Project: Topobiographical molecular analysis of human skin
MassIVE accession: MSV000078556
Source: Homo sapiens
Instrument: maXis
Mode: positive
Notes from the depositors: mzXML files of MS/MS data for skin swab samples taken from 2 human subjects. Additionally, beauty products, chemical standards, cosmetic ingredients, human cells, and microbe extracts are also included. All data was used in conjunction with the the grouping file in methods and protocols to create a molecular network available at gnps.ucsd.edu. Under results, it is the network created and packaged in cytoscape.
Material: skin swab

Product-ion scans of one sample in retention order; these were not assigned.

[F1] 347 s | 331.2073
100.087	6
105.034	23
115.051	5
139.106	5
149.060	100
150.064	13
163.073	8
253.199	6
260.242	6
329.172	5

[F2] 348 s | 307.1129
105.032	29
163.075	93
163.109	9
165.092	12
171.099	12
181.123	11
263.200	23
273.181	18
291.196	100
292.200	16

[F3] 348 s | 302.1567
105.034	42
106.041	6
163.075	100
164.079	36
237.176	6
251.153	5
267.022	8
283.223	6
300.174	5

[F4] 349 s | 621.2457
217.097	6
275.108	6
291.220	5
335.280	6
337.105	100
338.113	19
339.114	6
365.128	10
466.277	5
600.743	7

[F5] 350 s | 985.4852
111.083	48
159.119	48
169.103	64
197.127	57
275.174	68
303.210	57
363.233	100
505.255	59
565.285	63
626.314	70

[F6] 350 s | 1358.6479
997.433	45
1117.481	45
1118.483	55
1178.513	67
1237.534	96
1239.533	68
1297.537	100
1298.537	59
1298.563	51
1299.548	45

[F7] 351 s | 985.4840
143.092	43
171.118	42
195.117	49
235.150	62
303.215	47
423.253	100
445.227	37
565.273	45
685.311	37
745.329	59

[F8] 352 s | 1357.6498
129.068	29
225.130	24
295.145	24
447.875	25
1118.479	26
1177.509	38
1237.518	100
1238.517	57
1297.528	100
1298.530	53

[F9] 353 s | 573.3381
155.011	11
313.273	100
314.278	21
337.107	39
365.133	20
393.242	12
537.285	18
555.287	17
556.303	15
568.273	11

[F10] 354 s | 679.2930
337.104	100
338.107	17
365.136	74
366.139	16

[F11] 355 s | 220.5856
105.034	100
106.035	12
160.994	23
179.001	31
191.051	30
197.010	54
199.014	12
209.065	82
212.992	10
218.074	25

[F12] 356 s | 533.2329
105.033	16
163.074	16
362.126	100
363.133	10
364.132	5
399.110	6
503.138	28
504.137	8
505.148	5
531.356	8

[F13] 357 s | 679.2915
337.105	100
338.108	24
339.111	4
365.137	70
366.138	19

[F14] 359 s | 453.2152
189.032	40
208.107	40
283.173	44
293.211	100
323.139	46
327.189	44
334.218	44
336.290	42
371.120	44
437.358	47

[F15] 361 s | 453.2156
105.034	95
141.110	92
146.096	81
149.062	100
199.132	95
243.014	78
244.047	73
387.241	87
390.213	76
433.198	73

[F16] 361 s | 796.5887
121.064	74
128.064	82
165.091	94
234.203	76
259.092	79
310.202	94
362.139	76
530.812	100
553.277	76
781.525	85

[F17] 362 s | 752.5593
131.070	28
135.093	31
233.188	34
234.197	36
300.202	28
304.687	32
365.144	29
600.572	33
711.952	32
735.482	100

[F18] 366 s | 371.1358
105.034	74
106.037	14
163.076	100
164.079	15
191.018	7
234.985	8
310.095	10
311.064	9
368.146	13
369.127	9

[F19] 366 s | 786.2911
105.033	20
106.034	9
178.999	14
197.009	8
340.071	15
444.096	100
445.101	18
446.105	11
462.108	44
463.116	13

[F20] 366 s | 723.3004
365.139	5
381.109	100
382.112	29
383.107	14

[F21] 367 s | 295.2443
105.068	17
147.119	15
151.113	57
207.135	15
221.154	15
241.191	17
249.220	16
259.206	15
277.216	100
278.219	18

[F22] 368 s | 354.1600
104.973	16
105.035	100
106.039	19
123.049	20
149.065	16
163.075	86
213.122	17
253.094	19
293.119	46
351.290	18

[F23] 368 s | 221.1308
105.035	100
106.036	25
117.001	15
136.109	11
160.990	34
163.075	54
164.078	17
179.000	40
197.011	16
215.021	18

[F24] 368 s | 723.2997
381.111	100
382.114	28
383.108	11

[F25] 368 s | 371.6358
105.034	64
163.075	100
164.076	16
165.078	6
249.042	7
309.100	6
354.335	6
355.310	7
369.348	8
370.115	60

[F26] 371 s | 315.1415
105.034	66
149.060	100
150.063	19
165.170	8
167.025	8
221.221	10
222.232	8
241.216	8
245.216	7
263.229	13

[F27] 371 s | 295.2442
125.096	16
149.131	15
151.113	33
164.114	17
179.143	17
199.149	17
250.232	15
259.206	17
277.215	100
278.214	30

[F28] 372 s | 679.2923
337.104	46
338.109	9
339.105	5
365.136	100
366.137	23
367.138	5

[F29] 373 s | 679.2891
337.106	41
337.205	4
338.109	11
365.136	100
366.138	27
367.142	5

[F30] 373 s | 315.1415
105.033	26
109.103	7
125.100	8
149.021	9
149.060	100
150.063	7
151.116	7
176.093	7
179.178	7
227.079	8

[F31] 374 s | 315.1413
91.053	8
105.034	27
149.023	15
149.060	100
150.065	15
193.160	6
229.190	6
263.251	7
302.162	6
313.246	8

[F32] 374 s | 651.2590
297.168	7
324.146	7
325.221	6
337.106	100
338.108	27
339.114	10
365.135	7
365.986	6
383.222	7
414.208	11

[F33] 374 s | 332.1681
105.035	15
149.023	9
149.059	100
150.062	11
165.126	5
308.185	4

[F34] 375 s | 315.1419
105.033	33
106.039	6
149.059	100
150.065	19
167.144	10
227.049	6
232.105	7
277.252	6
278.221	6
279.231	6

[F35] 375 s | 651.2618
202.987	5
215.015	6
248.162	5
337.105	100
337.201	7
338.104	27
365.132	9
438.332	5
515.134	6
615.412	14

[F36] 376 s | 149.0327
93.033	12
105.034	59
112.941	11
121.028	100
122.033	21
128.017	12

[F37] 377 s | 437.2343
217.052	29
222.991	31
253.073	28
261.044	52
262.048	27
271.090	27
279.106	33
297.063	52
298.138	49
307.140	100

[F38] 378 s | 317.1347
105.033	41
149.060	100
150.064	11
204.012	11
223.044	14
232.047	12
251.070	12
261.049	14
279.065	13
279.109	15

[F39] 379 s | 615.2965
191.184	4
337.105	100
338.106	17
595.391	13

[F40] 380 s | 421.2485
125.060	9
141.118	8
151.133	10
165.126	9
171.133	8
199.108	10
339.415	10
341.268	100
342.269	22
343.273	14

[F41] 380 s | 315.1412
105.033	55
109.101	7
123.115	9
127.112	14
149.060	100
150.065	17
261.227	7
278.223	10
279.233	7
281.253	7

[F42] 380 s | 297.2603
109.101	26
123.118	24
127.112	17
153.127	23
155.143	32
169.123	100
170.125	21
261.223	21
277.212	15
279.230	78

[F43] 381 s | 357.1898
105.035	31
119.048	18
134.105	6
145.000	5
163.074	100
164.079	6
177.090	23
195.144	5
288.106	5
355.275	5

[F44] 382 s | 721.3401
95.082	10
247.206	11
253.170	11
365.138	100
366.138	13
379.152	93
380.154	49
510.730	10
520.165	12
585.648	10

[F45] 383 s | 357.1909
91.053	7
105.033	24
119.049	23
119.089	7
120.956	6
163.075	100
169.087	8
177.090	37
319.218	6
355.281	8

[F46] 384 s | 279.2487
107.088	13
135.078	10
135.113	12
149.024	100
149.094	8
153.130	16
163.112	10
169.160	12
181.161	9
251.236	20

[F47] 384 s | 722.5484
105.068	17
177.113	11
214.943	11
339.168	10
365.139	58
366.139	40
379.151	100
381.156	11
705.476	19
714.947	11

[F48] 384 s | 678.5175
163.071	4
337.105	44
338.108	8
365.135	100
366.140	29
379.148	16
485.241	4
661.448	6
662.478	5

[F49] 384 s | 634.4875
207.104	10
295.162	10
337.102	100
338.110	32
339.154	13
365.137	14
617.419	14
618.427	34
619.437	11
631.478	11

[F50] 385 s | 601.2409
105.032	32
177.110	16
193.086	23
233.078	20
243.157	16
261.109	23
319.231	18
365.138	100
366.132	43
428.880	16

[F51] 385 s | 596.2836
105.034	59
149.060	100
163.075	95
193.084	48
221.116	19
319.219	15
341.101	53
342.110	17
369.130	16
509.263	15

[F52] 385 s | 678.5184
337.105	38
338.107	8
339.108	4
365.135	100
366.140	14
529.370	5
661.453	20
662.458	6

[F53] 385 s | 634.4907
121.063	42
177.113	28
247.203	42
255.163	34
337.105	48
338.105	55
365.138	31
431.317	35
617.429	100
618.425	62

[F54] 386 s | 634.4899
133.086	32
147.077	18
309.188	20
327.193	21
335.264	19
337.105	25
365.135	21
617.426	100
618.428	38
619.443	28

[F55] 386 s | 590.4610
177.114	26
225.145	14
227.019	15
247.203	16
265.167	17
273.215	16
335.263	21
447.249	29
573.398	100
574.399	25

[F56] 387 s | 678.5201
337.103	48
338.109	25
365.135	100
366.142	21
367.140	8
661.457	6

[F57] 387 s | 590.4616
142.122	15
177.117	21
247.215	24
335.256	18
337.096	22
379.153	27
450.087	16
573.397	100
574.394	28
575.406	22

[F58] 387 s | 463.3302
111.116	77
133.087	71
166.091	71
221.153	80
240.183	71
249.156	71
283.171	74
312.676	71
363.320	100
461.287	91

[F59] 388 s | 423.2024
109.098	39
124.079	44
155.101	58
193.044	39
211.066	40
222.969	40
251.108	42
407.333	51
420.288	100
421.282	68

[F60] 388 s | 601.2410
105.034	66
117.088	58
149.061	58
163.074	94
164.079	72
233.080	96
254.144	49
320.180	62
365.134	100
366.135	58

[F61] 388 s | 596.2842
105.033	69
149.059	62
163.076	100
164.080	10
193.085	32
194.087	8
221.115	11
341.103	37
369.135	15
399.143	14

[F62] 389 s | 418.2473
105.033	19
112.087	7
134.105	7
163.076	100
164.078	16
272.162	8
300.136	8
334.153	9
391.282	8
414.925	8

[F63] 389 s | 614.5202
133.087	32
134.087	21
165.091	21
177.105	38
222.759	28
337.106	67
338.104	25
593.353	25
597.460	100
612.467	61

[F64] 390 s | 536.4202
124.077	29
133.090	28
177.113	44
261.107	35
436.775	59
527.873	86
528.380	37
530.352	35
534.335	100
534.837	62

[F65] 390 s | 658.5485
133.091	33
161.114	36
171.139	37
235.092	35
365.136	77
383.156	44
459.272	37
641.488	100
642.485	81
656.495	65

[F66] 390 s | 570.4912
177.109	34
221.138	27
265.162	34
271.261	31
371.225	27
550.325	30
551.428	26
553.428	100
554.437	34
568.438	46

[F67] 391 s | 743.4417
125.093	5
307.243	5
313.279	5
337.106	5
469.140	6
483.364	100
484.373	17
485.382	6
729.538	14
741.414	5

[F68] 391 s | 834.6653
95.086	62
105.030	62
204.114	60
365.134	100
451.049	62
567.762	60
583.249	62
599.759	62
628.638	70
817.580	72

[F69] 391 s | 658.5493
265.170	29
296.212	29
371.239	34
459.275	35
560.814	25
639.465	32
641.483	100
642.490	38
643.492	26
656.489	69

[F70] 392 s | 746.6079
133.087	34
177.110	34
315.281	31
337.118	30
348.085	33
483.367	35
484.370	32
529.244	35
729.530	100
730.529	38

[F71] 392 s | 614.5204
117.076	27
133.092	29
177.111	48
227.240	30
316.292	27
337.104	51
415.257	77
597.456	100
598.457	53
612.474	42

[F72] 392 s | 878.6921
96.089	37
134.082	37
177.112	70
181.198	40
327.221	36
363.108	36
429.226	36
861.609	100
862.627	59
876.519	40

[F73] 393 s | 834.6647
133.089	52
221.141	52
353.217	51
427.150	58
691.971	32
721.774	35
801.383	30
817.593	80
818.583	100
832.601	41

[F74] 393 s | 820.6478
117.091	70
133.083	76
143.084	42
177.109	100
178.119	42
265.161	55
309.180	55
635.383	45
803.566	70
818.585	54

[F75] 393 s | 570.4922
133.089	53
177.112	53
221.141	69
371.224	75
372.222	51
538.333	43
551.410	84
553.432	100
554.437	48
568.439	47

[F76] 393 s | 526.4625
133.086	18
177.111	13
221.139	18
265.164	24
279.235	14
327.198	29
494.310	14
509.404	100
510.405	44
511.414	15

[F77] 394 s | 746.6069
175.102	29
177.111	33
315.279	27
429.147	19
547.342	22
574.243	19
607.301	17
619.925	17
729.533	100
730.540	46

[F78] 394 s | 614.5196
133.084	27
221.139	37
251.078	15
265.166	27
337.102	33
415.255	23
416.254	15
582.355	20
597.456	100
598.462	32

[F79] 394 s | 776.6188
117.093	24
133.087	39
177.111	53
221.137	36
249.171	26
265.162	33
561.332	24
759.539	39
773.558	100
774.560	25

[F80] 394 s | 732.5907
133.084	23
177.111	20
221.139	23
301.278	35
309.192	18
365.132	22
715.517	100
716.525	26
729.538	42
730.523	35

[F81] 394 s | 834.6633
125.096	40
133.087	49
189.046	40
191.104	40
365.131	72
397.245	40
428.156	69
815.548	40
817.585	100
818.590	72

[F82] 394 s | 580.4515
102.065	28
133.083	41
163.078	48
177.112	37
295.689	32
333.185	46
361.133	26
571.897	100
572.401	44
572.904	23

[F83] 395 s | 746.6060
161.139	15
177.109	19
221.138	22
223.162	16
271.263	15
309.191	15
547.335	22
729.542	100
730.545	29
731.539	16

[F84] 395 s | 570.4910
113.134	15
133.085	16
134.088	15
221.138	33
265.162	27
271.263	18
371.224	59
538.339	23
553.432	100
554.430	28

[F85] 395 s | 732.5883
133.088	100
175.092	48
177.113	68
221.134	69
265.162	43
365.135	43
547.325	53
715.524	87
729.534	60
730.537	52

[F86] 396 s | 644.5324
131.072	16
133.087	45
177.113	27
221.137	17
315.287	16
365.132	14
459.282	22
627.467	100
628.472	36
641.474	25

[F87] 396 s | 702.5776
133.084	20
163.074	15
221.138	18
365.135	48
403.338	12
605.414	23
685.509	100
686.513	47
687.514	20
700.481	14

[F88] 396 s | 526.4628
133.087	19
177.113	33
221.135	16
315.289	13
327.200	64
328.211	12
494.305	25
509.404	100
510.403	36
511.407	12

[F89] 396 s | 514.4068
133.085	25
289.159	15
414.759	31
415.265	15
505.862	100
506.363	58
506.872	21
508.341	83
508.847	22
509.342	21

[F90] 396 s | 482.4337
113.132	15
133.086	42
177.112	22
195.128	9
221.135	18
271.262	10
283.176	59
284.179	16
465.377	100
466.381	55

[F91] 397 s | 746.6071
133.088	13
134.090	10
177.110	15
265.167	29
315.285	16
425.260	10
547.334	11
586.289	10
729.533	100
730.541	33

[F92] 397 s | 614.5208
133.086	24
177.112	21
221.139	12
265.167	9
271.266	8
315.288	8
415.255	22
597.458	100
598.460	29
599.463	10

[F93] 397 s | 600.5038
133.086	39
177.114	51
221.137	29
257.247	33
265.164	21
309.184	21
415.253	49
502.811	21
583.439	100
584.441	40

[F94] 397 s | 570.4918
133.084	6
177.111	16
221.136	9
271.261	9
309.188	5
315.288	7
327.201	9
371.225	24
553.431	100
554.433	26

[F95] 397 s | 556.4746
133.087	15
177.112	21
221.137	12
243.152	9
257.248	11
301.272	16
371.230	21
451.364	8
539.415	100
540.417	44

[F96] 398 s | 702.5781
133.087	33
163.073	29
177.114	28
221.139	33
265.164	25
271.260	23
365.135	89
605.426	22
685.513	100
686.518	67

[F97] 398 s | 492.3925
133.085	25
298.739	12
384.235	12
392.751	26
393.250	13
483.849	100
484.350	63
486.329	42
486.827	27
489.368	12

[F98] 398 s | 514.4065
133.085	11
327.203	9
414.763	6
495.389	29
496.392	17
505.858	30
506.362	16
508.343	17
508.841	10
512.416	100

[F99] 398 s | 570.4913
133.085	17
177.112	20
221.137	13
271.261	10
315.291	15
371.227	32
372.228	9
553.430	100
554.433	38
555.433	9

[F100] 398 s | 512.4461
133.086	19
177.113	19
221.139	18
257.247	19
327.202	15
328.204	9
495.389	100
496.391	34
497.388	10
509.407	15
